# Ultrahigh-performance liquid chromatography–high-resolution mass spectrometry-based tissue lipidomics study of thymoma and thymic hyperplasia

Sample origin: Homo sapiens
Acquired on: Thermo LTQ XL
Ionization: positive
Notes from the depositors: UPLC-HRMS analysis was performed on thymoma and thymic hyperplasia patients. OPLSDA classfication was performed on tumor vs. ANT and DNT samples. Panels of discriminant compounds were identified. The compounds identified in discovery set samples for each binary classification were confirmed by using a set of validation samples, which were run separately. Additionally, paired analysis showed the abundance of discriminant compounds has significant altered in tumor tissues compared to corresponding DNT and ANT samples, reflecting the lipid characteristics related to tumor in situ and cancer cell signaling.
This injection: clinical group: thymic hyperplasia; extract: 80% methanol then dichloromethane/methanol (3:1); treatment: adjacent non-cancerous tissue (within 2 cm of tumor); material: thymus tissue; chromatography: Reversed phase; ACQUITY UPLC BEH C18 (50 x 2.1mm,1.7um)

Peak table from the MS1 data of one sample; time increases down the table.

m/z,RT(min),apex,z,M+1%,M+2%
250.956,13.03,3.9e4,-,-,-
429.396,13.03,1.5e4,-,-,-
988.728,13.04,8.7e3,1,65,-
799.640,13.06,6.7e3,-,-,-
776.652,13.06,6.4e3,-,-,-
643.526,13.09,1.2e4,1,48,-
704.558,13.09,1.1e4,-,-,-
776.642,13.09,1.0e4,-,-,-
666.603,13.11,5.7e4,1,36,8
876.683,13.11,2.7e4,1,47,19
806.604,13.11,1.2e4,1,58,-
198.298,13.11,9.8e3,-,-,-
659.500,13.13,9.7e3,1,32,-
157.134,13.13,6.9e3,-,-,-
1134.786,13.16,1.4e4,-,-,-
429.364,13.18,6.7e3,-,-,-
1135.789,13.23,9.2e3,-,-,-
102.130,13.23,7.0e3,-,-,-
384.365,13.23,6.4e3,-,-,-
200.162,13.25,7.4e3,-,-,-
851.671,13.26,7.5e3,-,-,-
782.593,13.31,9.7e3,-,-,-
623.644,13.36,3.8e4,1,25,-
826.667,13.36,2.1e4,1,50,-
786.611,13.36,7.3e3,-,-,-
961.926,13.36,6.4e3,-,-,-
115.123,13.38,2.8e4,-,-,-
151.035,13.38,8.4e3,-,-,-
401.373,13.38,6.8e3,-,-,-
223.149,13.40,7.6e3,-,-,-
139.123,13.40,6.5e3,-,-,-
1108.771,13.42,9.1e3,1,53,-
429.418,13.47,1.2e4,-,-,-
385.341,13.47,6.7e3,-,-,-
273.254,13.48,1.5e4,-,-,-
452.384,13.50,6.6e3,-,-,-
436.342,13.52,3.5e4,1,24,-
802.675,13.52,1.9e4,1,35,-
458.439,13.53,7.0e3,-,-,-
103.123,13.57,3.3e4,-,-,-
800.651,13.59,2.2e4,-,-,-
762.609,13.62,6.4e3,-,-,-
801.655,13.64,1.1e4,-,-,-
1134.786,13.65,1.1e4,-,-,-
789.668,13.69,8.3e3,-,-,-
814.646,13.70,1.6e4,-,-,-
630.617,13.70,9.1e3,1,55,-
200.162,13.74,8.0e3,-,-,-
814.633,13.74,6.9e3,-,-,-
782.606,13.75,2.5e4,-,-,-
813.764,13.75,1.3e4,-,-,-
813.603,13.75,1.2e4,1,43,-
384.332,13.75,1.2e4,-,-,-
1135.790,13.75,8.4e3,1,48,-
852.683,13.77,3.5e4,1,53,-
814.737,13.77,1.8e4,-,-,-
884.649,13.77,1.2e4,1,33,-
813.529,13.77,7.3e3,-,-,-
384.336,13.79,1.8e4,-,-,-
814.748,13.80,9.9e3,-,-,-
814.766,13.80,7.8e3,-,-,-
426.320,13.82,1.5e4,2,40,-
813.808,13.83,1.2e4,1,39,-
813.557,13.83,9.9e3,-,-,-
813.576,13.83,9.4e3,-,-,-
813.543,13.83,7.6e3,1,37,-
733.594,13.83,6.7e3,-,-,-
814.648,13.85,1.6e4,-,-,-
813.613,13.85,1.3e4,-,-,-
813.619,13.87,1.6e4,-,-,-
338.333,13.87,1.5e4,1,34,-
429.373,13.87,8.6e3,-,-,-
808.663,13.87,7.1e3,-,-,-
746.612,13.87,6.4e3,-,-,-
790.632,13.88,6.7e4,1,43,10
594.582,13.88,4.9e4,1,34,10
813.594,13.88,9.2e3,1,47,-
273.494,13.88,7.3e3,-,-,-
429.334,13.88,7.1e3,-,-,-
732.592,13.90,1.5e4,-,-,-
198.298,13.90,1.5e4,-,-,-
384.365,13.90,1.0e4,-,-,-
787.716,13.91,1.6e4,1,46,-
200.162,13.91,1.0e4,-,-,-
429.395,13.93,1.5e4,-,-,-
384.324,13.93,7.7e3,-,-,-
828.707,13.93,7.6e3,-,-,-
413.312,13.93,6.8e3,-,-,-
788.732,13.95,6.4e3,-,-,-
691.671,13.96,4.3e4,1,43,12
384.356,13.96,3.7e4,1,16,-
384.338,13.96,2.6e4,1,35,-
809.650,13.96,2.3e4,1,44,-
429.416,13.96,2.1e4,-,-,-
946.717,13.96,2.0e4,1,54,26
668.595,13.96,1.8e4,1,44,-
857.630,13.96,1.6e4,1,47,-
628.601,13.96,1.2e4,1,54,-
1029.951,13.96,1.1e4,1,70,-
385.359,13.96,1.0e4,-,-,-
196.920,13.96,9.1e3,-,-,-
730.597,13.96,7.1e3,-,-,-
840.701,13.98,3.3e4,-,-,-
787.738,13.98,1.2e4,1,62,-
1051.933,13.98,7.1e3,1,67,-
787.635,13.99,3.0e4,1,80,-
787.612,13.99,1.2e4,-,-,-
787.779,13.99,8.7e3,-,-,-
384.371,13.99,8.6e3,-,-,-
787.563,13.99,8.1e3,-,-,-
809.623,13.99,7.4e3,-,-,-
429.424,13.99,7.1e3,-,-,-
813.732,14.01,2.2e4,-,-,-
429.337,14.01,7.5e3,-,-,-
423.306,14.03,1.0e4,-,-,-
746.606,14.03,9.4e3,-,-,-
841.704,14.03,8.4e3,-,-,-
658.552,14.03,7.7e3,-,-,-
801.662,14.03,6.8e3,-,-,-
338.329,14.04,1.3e4,-,-,-
832.604,14.04,7.7e3,-,-,-
866.662,14.04,7.6e3,1,76,-
368.425,14.04,7.4e3,-,-,-
761.588,14.04,7.3e3,-,-,-
429.367,14.04,6.4e3,-,-,-
767.688,14.06,4.1e4,1,55,-
602.586,14.06,2.8e4,1,55,-
1003.936,14.06,1.9e4,1,81,41
1025.918,14.06,1.5e4,1,58,27
897.636,14.06,7.2e3,-,-,-
429.341,14.06,7.1e3,-,-,-
642.578,14.07,3.7e4,1,39,-
654.566,14.07,2.1e4,1,38,-
858.701,14.07,1.1e4,1,40,-
814.749,14.07,7.8e3,-,-,-
732.594,14.07,7.3e3,-,-,-
413.382,14.07,7.1e3,-,-,-
814.661,14.09,2.1e4,1,20,-
198.295,14.09,1.6e4,-,-,-
664.587,14.09,1.2e4,1,44,-
814.767,14.09,9.8e3,-,-,-
384.319,14.09,6.2e3,-,-,-
814.715,14.10,3.0e4,-,-,-
813.638,14.10,1.7e4,-,-,-
813.576,14.10,1.0e4,-,-,-
813.794,14.10,8.5e3,-,-,-
825.661,14.10,6.7e3,2,83,-
835.664,14.12,4.2e4,1,50,-
883.646,14.12,2.4e4,-,-,-
813.625,14.12,1.7e4,-,-,-
813.752,14.12,1.4e4,-,-,-
203.424,14.12,1.2e4,-,-,-
426.320,14.12,1.2e4,2,55,-
787.716,14.12,1.1e4,-,-,-
814.559,14.12,1.1e4,-,-,-
813.569,14.12,8.0e3,-,-,-
930.772,14.12,6.7e3,-,-,-
787.614,14.12,6.5e3,-,-,-
813.648,14.14,3.7e4,-,-,-
813.759,14.14,1.6e4,-,-,-
429.418,14.14,1.3e4,-,-,-
356.352,14.14,1.3e4,-,-,-
813.559,14.14,9.9e3,-,-,-
422.303,14.17,4.8e4,-,-,-
789.547,14.17,1.5e4,-,-,-
817.695,14.17,1.3e4,-,-,-
429.347,14.17,7.7e3,-,-,-
792.565,14.18,1.9e4,1,18,-
198.299,14.18,1.7e4,-,-,-
868.678,14.18,9.1e3,1,52,-
384.366,14.18,9.0e3,-,-,-
896.713,14.18,7.6e3,-,-,-
429.375,14.20,8.4e3,-,-,-
814.575,14.20,7.0e3,-,-,-
814.614,14.20,6.7e3,-,-,-
783.609,14.21,1.4e4,-,-,-
900.727,14.21,9.3e3,-,-,-
628.550,14.21,7.6e3,-,-,-
813.782,14.23,9.6e3,-,-,-
891.884,14.23,9.0e3,-,-,-
384.375,14.23,8.9e3,-,-,-
788.702,14.23,7.5e3,-,-,-
384.379,14.23,7.0e3,-,-,-
842.662,14.25,2.5e4,1,50,-
800.616,14.25,2.1e4,-,-,-
572.441,14.25,1.4e4,-,-,-
701.510,14.25,7.1e3,-,-,-
758.569,14.25,6.7e3,-,-,-
384.337,14.26,2.3e4,-,-,-
787.638,14.26,1.5e4,-,-,-
200.166,14.26,1.2e4,-,-,-
685.537,14.26,1.0e4,1,45,-
774.602,14.28,6.5e4,1,38,8
744.589,14.28,1.2e4,1,48,-
842.706,14.28,1.1e4,1,57,-
592.602,14.29,1.9e4,1,28,54
824.614,14.29,1.4e4,1,62,-
602.586,14.29,1.0e4,-,-,-
429.341,14.29,7.9e3,-,-,-
734.629,14.31,3.4e4,1,47,-
